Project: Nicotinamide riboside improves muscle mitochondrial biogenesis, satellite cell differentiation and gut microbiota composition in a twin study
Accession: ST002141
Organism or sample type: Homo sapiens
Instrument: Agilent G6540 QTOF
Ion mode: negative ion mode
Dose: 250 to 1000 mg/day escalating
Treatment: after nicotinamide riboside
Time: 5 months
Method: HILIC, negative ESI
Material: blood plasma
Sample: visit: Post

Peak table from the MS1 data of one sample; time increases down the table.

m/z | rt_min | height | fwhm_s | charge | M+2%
226.996 | 9.79 | 9.2e2 | 7 | - | -
259.002 | 9.79 | 8.9e2 | 11 | - | -
516.993 | 9.80 | 9.6e2 | 19 | - | -
587.000 | 9.80 | 9.5e2 | 8 | - | -
294.986 | 9.80 | 9.2e2 | 16 | - | -
689.003 | 9.81 | 9.3e2 | 15 | - | -
226.993 | 9.82 | 1.2e3 | 18 | - | -
454.998 | 9.82 | 1.1e3 | 11 | - | -
460.996 | 9.82 | 8.8e2 | 23 | - | -
332.999 | 9.83 | 9.7e2 | 30 | - | -
268.986 | 9.83 | 9.6e2 | 13 | - | -
468.990 | 9.84 | 1.1e3 | 10 | - | -
356.996 | 9.85 | 1.1e3 | 13 | - | -
448.999 | 9.85 | 9.7e2 | 12 | - | -
402.994 | 9.85 | 9.0e2 | 16 | - | -
356.991 | 9.86 | 1.1e3 | 11 | - | -
506.995 | 9.86 | 9.2e2 | 37 | - | -
404.995 | 9.86 | 8.8e2 | 12 | - | -
412.994 | 9.89 | 9.3e2 | 10 | - | -
218.991 | 9.90 | 9.5e2 | 9 | - | -
324.993 | 9.91 | 9.0e2 | 9 | - | -
92.007 | 9.91 | 9.0e2 | 22 | - | -
370.994 | 9.93 | 9.3e2 | 6 | - | -
382.998 | 9.93 | 9.1e2 | 23 | - | -
458.992 | 9.95 | 9.3e2 | 9 | - | -
647.002 | 9.95 | 9.2e2 | 12 | - | -
482.999 | 9.95 | 9.1e2 | 12 | - | -
450.996 | 9.95 | 9.1e2 | 28 | - | -
570.992 | 9.95 | 8.9e2 | 8 | - | -
408.993 | 9.96 | 1.0e3 | 26 | - | -
350.992 | 9.96 | 1.0e3 | 14 | - | -
390.997 | 9.97 | 1.1e3 | 27 | - | -
344.993 | 9.97 | 8.8e2 | 13 | - | -
439.001 | 9.98 | 8.9e2 | 13 | - | -
386.990 | 9.99 | 1.1e3 | 12 | - | -
691.002 | 9.99 | 9.5e2 | 9 | - | -
514.997 | 9.99 | 9.2e2 | 5 | - | -
228.991 | 9.99 | 8.8e2 | 13 | - | -
356.994 | 10.00 | 1.4e3 | 7 | - | -
354.994 | 10.01 | 9.7e2 | 6 | - | -
324.993 | 10.02 | 1.4e3 | 8 | - | -
440.996 | 10.03 | 1.2e3 | 21 | - | -
368.991 | 10.04 | 1.0e3 | 11 | - | -
520.996 | 10.05 | 9.0e2 | 28 | - | -
374.990 | 10.06 | 1.1e3 | 9 | - | -
514.991 | 10.08 | 9.0e2 | 6 | - | -
268.987 | 10.09 | 1.1e3 | 20 | - | -
354.998 | 10.09 | 9.2e2 | 13 | - | -
622.991 | 10.10 | 1.0e3 | 8 | - | -
465.001 | 10.11 | 1.0e3 | 5 | - | -
510.997 | 10.11 | 1.0e3 | 7 | - | -
414.998 | 10.11 | 9.9e2 | 39 | - | -
585.005 | 10.11 | 9.6e2 | 4 | - | -
294.983 | 10.12 | 1.3e3 | 10 | - | -
582.996 | 10.12 | 9.7e2 | 6 | - | -
400.998 | 10.12 | 8.8e2 | 4 | - | -
102.976 | 10.15 | 1.3e3 | 51 | - | -
396.993 | 10.15 | 9.2e2 | 7 | - | -
502.997 | 10.15 | 8.8e2 | 10 | - | -
488.996 | 10.16 | 9.9e2 | 22 | - | -
486.997 | 10.16 | 9.4e2 | 20 | - | -
388.993 | 10.17 | 9.4e2 | 21 | - | -
324.991 | 10.17 | 9.3e2 | 6 | - | -
474.995 | 10.19 | 9.3e2 | 7 | - | -
508.997 | 10.19 | 9.0e2 | 11 | - | -
619.000 | 10.20 | 9.6e2 | 29 | - | -
318.984 | 10.21 | 9.6e2 | 10 | - | -
394.986 | 10.21 | 9.6e2 | 12 | - | -
470.997 | 10.21 | 8.9e2 | 9 | - | -
308.998 | 10.23 | 1.1e3 | 18 | - | -
119.036 | 10.23 | 1.1e3 | 30 | - | -
520.995 | 10.24 | 9.0e2 | 4 | - | -
376.993 | 10.25 | 9.4e2 | 4 | - | -
350.991 | 10.26 | 1.2e3 | 11 | - | -
424.989 | 10.26 | 1.2e3 | 4 | - | -
338.991 | 10.26 | 9.4e2 | 11 | - | -
426.989 | 10.26 | 8.8e2 | 6 | - | -
324.995 | 10.27 | 1.1e3 | 3 | - | -
400.995 | 10.27 | 1.0e3 | 15 | - | -
416.998 | 10.27 | 9.7e2 | 52 | - | -
296.992 | 10.27 | 9.0e2 | 8 | - | -
438.997 | 10.27 | 8.8e2 | 19 | - | -
384.994 | 10.32 | 1.1e3 | 10 | - | -
470.993 | 10.32 | 9.5e2 | 9 | - | -
460.998 | 10.32 | 9.0e2 | 11 | - | -
302.989 | 10.33 | 8.8e2 | 20 | - | -
318.990 | 10.34 | 9.2e2 | 4 | - | -
296.996 | 10.35 | 1.1e3 | 32 | - | -
130.993 | 10.35 | 9.9e2 | 19 | - | -
314.992 | 10.36 | 9.6e2 | 18 | - | -
367.000 | 10.37 | 9.6e2 | 15 | - | -
376.988 | 10.38 | 1.1e3 | 9 | - | -
516.996 | 10.38 | 1.0e3 | 30 | - | -
495.003 | 10.38 | 9.0e2 | 9 | - | -
455.001 | 10.40 | 1.1e3 | 13 | - | -
424.987 | 10.40 | 8.9e2 | 4 | - | -
324.992 | 10.41 | 1.1e3 | 28 | - | -
482.994 | 10.42 | 9.5e2 | 13 | - | -
486.993 | 10.42 | 9.2e2 | 5 | - | -
274.989 | 10.43 | 1.1e3 | 6 | - | -
356.989 | 10.44 | 9.1e2 | 7 | - | -
565.002 | 10.46 | 9.1e2 | 13 | - | -
180.987 | 10.47 | 1.1e3 | 11 | - | -
439.002 | 10.47 | 9.5e2 | 6 | - | -
344.982 | 10.48 | 1.0e3 | 10 | - | -
514.997 | 10.48 | 9.1e2 | 23 | - | -
338.995 | 10.49 | 1.0e3 | 12 | - | -
637.003 | 10.50 | 9.6e2 | 13 | - | -
619.003 | 10.50 | 9.0e2 | 8 | - | -
442.994 | 10.51 | 1.0e3 | 10 | - | -
180.974 | 10.52 | 1.3e3 | 32 | - | -
318.985 | 10.54 | 1.1e3 | 12 | - | -
374.992 | 10.54 | 9.7e2 | 28 | - | -
601.003 | 10.54 | 9.5e2 | 6 | - | -
396.997 | 10.54 | 9.0e2 | 7 | - | -
452.998 | 10.55 | 9.6e2 | 26 | - | -
314.991 | 10.56 | 1.2e3 | 23 | - | -
294.982 | 10.56 | 1.1e3 | 14 | - | -
554.998 | 10.56 | 1.0e3 | 36 | - | -
386.990 | 10.56 | 9.9e2 | 7 | - | -
423.003 | 10.57 | 9.8e2 | 10 | - | -
436.996 | 10.57 | 8.9e2 | 21 | - | -
456.995 | 10.59 | 9.9e2 | 13 | - | -
550.996 | 10.59 | 9.7e2 | 14 | - | -
376.989 | 10.60 | 9.8e2 | 15 | - | -
268.988 | 10.60 | 9.7e2 | 12 | - | -
434.998 | 10.60 | 9.7e2 | 9 | - | -
586.999 | 10.61 | 1.1e3 | 18 | - | -
440.999 | 10.62 | 1.0e3 | 2 | - | -
372.997 | 10.62 | 9.2e2 | 8 | - | -
663.002 | 10.63 | 1.2e3 | 13 | - | -
472.999 | 10.63 | 1.0e3 | 10 | - | -
312.991 | 10.64 | 1.0e3 | 15 | - | -
256.986 | 10.64 | 1.0e3 | 26 | - | -
366.997 | 10.64 | 9.5e2 | 19 | - | -
342.992 | 10.64 | 9.2e2 | 6 | - | -
603.002 | 10.64 | 8.8e2 | 6 | - | -
354.995 | 10.64 | 8.8e2 | 9 | - | -
384.988 | 10.67 | 8.8e2 | 6 | - | -
894.952 | 10.69 | 8.8e2 | 4 | - | -
300.992 | 10.70 | 1.2e3 | 8 | - | -
390.996 | 10.71 | 9.8e2 | 21 | - | -
529.006 | 10.71 | 9.5e2 | 4 | - | -
500.992 | 10.76 | 9.5e2 | 6 | - | -
374.990 | 10.77 | 1.2e3 | 4 | - | -
350.993 | 10.77 | 1.1e3 | 31 | - | -
368.993 | 10.77 | 9.8e2 | 5 | - | -
618.996 | 10.78 | 1.2e3 | 4 | - | -
647.000 | 10.79 | 1.0e3 | 12 | - | -
362.993 | 10.79 | 9.6e2 | 4 | - | -
488.993 | 10.79 | 9.4e2 | 15 | - | -
572.998 | 10.79 | 8.8e2 | 11 | - | -
548.996 | 10.80 | 9.5e2 | 13 | - | -
386.987 | 10.80 | 9.2e2 | 4 | - | -
332.994 | 10.80 | 9.0e2 | 3 | - | -
308.997 | 10.82 | 1.1e3 | 32 | - | -
306.996 | 10.82 | 1.0e3 | 10 | - | -
382.993 | 10.82 | 8.9e2 | 13 | - | -
368.989 | 10.83 | 1.2e3 | 12 | - | -
484.999 | 10.83 | 9.3e2 | 14 | - | -
500.997 | 10.84 | 1.4e3 | 5 | - | -
396.993 | 10.84 | 1.1e3 | 13 | - | -
452.992 | 10.84 | 9.9e2 | 10 | - | -
334.990 | 10.84 | 9.3e2 | 9 | - | -
346.997 | 10.84 | 9.2e2 | 6 | - | -
725.001 | 10.84 | 9.2e2 | 17 | - | -
450.995 | 10.85 | 9.9e2 | 10 | - | -
699.006 | 10.85 | 9.0e2 | 6 | - | -
440.997 | 10.86 | 1.1e3 | 10 | - | -
386.992 | 10.86 | 8.9e2 | 6 | - | -
462.997 | 10.87 | 1.1e3 | 4 | - | -
734.997 | 10.87 | 1.0e3 | 13 | - | -
662.998 | 10.87 | 9.3e2 | 11 | - | -
432.990 | 10.87 | 9.2e2 | 5 | - | -
334.997 | 10.88 | 1.0e3 | 6 | - | -
653.001 | 10.88 | 9.5e2 | 12 | - | -
590.998 | 10.88 | 9.0e2 | 18 | - | -
240.991 | 10.88 | 8.8e2 | 25 | - | -
569.001 | 10.90 | 1.1e3 | 10 | - | -
360.994 | 10.90 | 9.8e2 | 5 | - | -
541.000 | 10.90 | 9.5e2 | 4 | - | -
739.005 | 10.90 | 9.2e2 | 10 | - | -
316.988 | 10.91 | 1.4e3 | 9 | - | -
384.995 | 10.91 | 1.2e3 | 5 | - | -
378.995 | 10.91 | 1.1e3 | 10 | - | -
250.994 | 10.91 | 9.5e2 | 9 | - | -
512.999 | 10.91 | 9.4e2 | 18 | - | -
226.993 | 10.92 | 1.2e3 | 7 | - | -
388.995 | 10.93 | 1.2e3 | 17 | - | -
386.998 | 10.93 | 1.1e3 | 7 | - | -
533.001 | 10.93 | 1.1e3 | 12 | - | -
594.997 | 10.93 | 1.1e3 | 10 | - | -
456.997 | 10.93 | 1.0e3 | 15 | - | -
843.015 | 10.93 | 9.1e2 | 8 | - | -
446.995 | 10.94 | 1.3e3 | 17 | - | -
500.990 | 10.94 | 1.2e3 | 7 | - | -
453.000 | 10.94 | 1.2e3 | 4 | - | -
701.000 | 10.94 | 1.2e3 | 20 | - | -
613.002 | 10.94 | 1.1e3 | 17 | - | -
462.992 | 10.94 | 1.1e3 | 5 | - | -
